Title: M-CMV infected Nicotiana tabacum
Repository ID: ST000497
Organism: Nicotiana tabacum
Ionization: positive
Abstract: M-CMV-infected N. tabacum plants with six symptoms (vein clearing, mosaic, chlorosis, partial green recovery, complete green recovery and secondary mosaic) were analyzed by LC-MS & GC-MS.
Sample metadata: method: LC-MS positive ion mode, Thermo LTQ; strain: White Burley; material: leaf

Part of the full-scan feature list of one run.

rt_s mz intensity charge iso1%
34 166.7 1.7e6 - -
34 220.9 3.1e5 - -
34 89.1 3.0e5 - -
34 178.9 1.5e5 - -
34 236.9 9.4e4 - -
34 120.1 7.7e4 - -
34 166.0 1.9e5 - -
34 184.1 7.6e4 - -
36 518.8 6.5e4 1 32
37 321.0 1.6e5 1 26
37 404.8 1.2e5 1 22
37 406.9 6.4e4 1 17
37 337.0 6.2e4 - -
37 488.7 1.1e5 1 22
37 420.9 7.0e4 - -
37 168.8 6.7e5 - -
37 544.8 2.2e5 1 15
37 84.9 6.5e4 - -
38 290.9 1.0e6 1 6
38 206.9 8.9e5 1 3
38 542.7 5.2e5 1 14
38 374.7 4.2e5 - -
38 458.7 3.7e5 1 10
38 544.7 2.5e5 1 13
38 626.6 1.9e5 1 20
38 460.8 1.7e5 - -
38 710.6 1.3e5 1 28
38 628.6 1.1e5 1 21
38 712.5 1.0e5 1 17
38 794.5 9.7e4 1 44
38 292.9 4.0e5 1 7
39 280.9 8.9e4 - -
39 534.9 8.0e4 - -
39 448.9 6.4e4 - -
39 282.9 6.4e4 - -
39 170.9 3.3e5 1 22
39 252.9 2.0e5 - -
39 219.1 1.4e5 - -
39 112.9 9.4e4 - -
39 175.1 9.0e4 - -
39 225.1 1.7e6 1 14
39 133.0 1.2e6 - -
39 243.2 2.9e5 - -
39 185.1 2.9e5 - -
39 263.1 1.6e5 - -
39 304.2 1.4e5 - -
39 90.1 9.2e4 - -
39 399.2 6.6e4 - -
40 104.0 5.3e6 1 6
40 147.1 2.6e6 - -
40 134.0 7.6e5 1 7
40 184.1 1.4e5 - -
40 120.0 5.4e5 1 7
40 339.3 1.2e5 1 15
40 357.2 7.4e4 - -
41 188.0 1.0e5 - -
41 206.1 8.3e4 - -
41 148.0 2.7e6 1 7
41 84.0 1.4e5 - -
42 170.1 2.9e5 - -
42 202.0 1.2e5 - -
42 265.1 1.2e5 1 18
42 176.1 8.0e4 - -
42 205.1 7.4e5 - -
42 169.0 3.8e5 - -
42 204.2 1.4e5 - -
42 145.0 8.9e4 - -
42 286.0 8.2e4 - -
42 198.0 5.9e5 1 9
42 309.2 3.0e5 - -
42 177.1 2.3e5 1 8
43 118.1 6.2e5 1 9
43 100.0 9.8e4 - -
43 137.0 3.4e5 - -
43 310.2 1.2e5 1 19
43 242.2 8.8e4 1 21
43 179.3 7.9e4 - -
44 138.1 5.7e5 1 9
44 154.1 1.2e5 1 12
44 357.4 7.6e4 1 22
44 160.1 1.8e5 1 21
44 374.3 1.6e5 1 14
44 191.2 8.7e4 - -
45 116.0 6.9e5 1 9
45 150.1 3.1e5 1 14
45 93.0 1.1e5 1 7
45 434.1 3.8e5 1 16
45 86.0 3.1e5 1 6
46 193.1 2.6e5 1 10
46 417.0 6.7e4 1 20
46 98.0 3.5e5 1 12
46 272.1 3.0e5 1 11
46 226.2 8.1e5 1 12
47 286.1 6.3e5 - -
47 118.0 1.5e5 - -
48 131.1 4.7e5 1 9
48 210.1 1.6e6 1 8
48 242.1 9.7e4 - -
48 184.1 7.9e4 - -
49 175.1 3.9e5 1 11
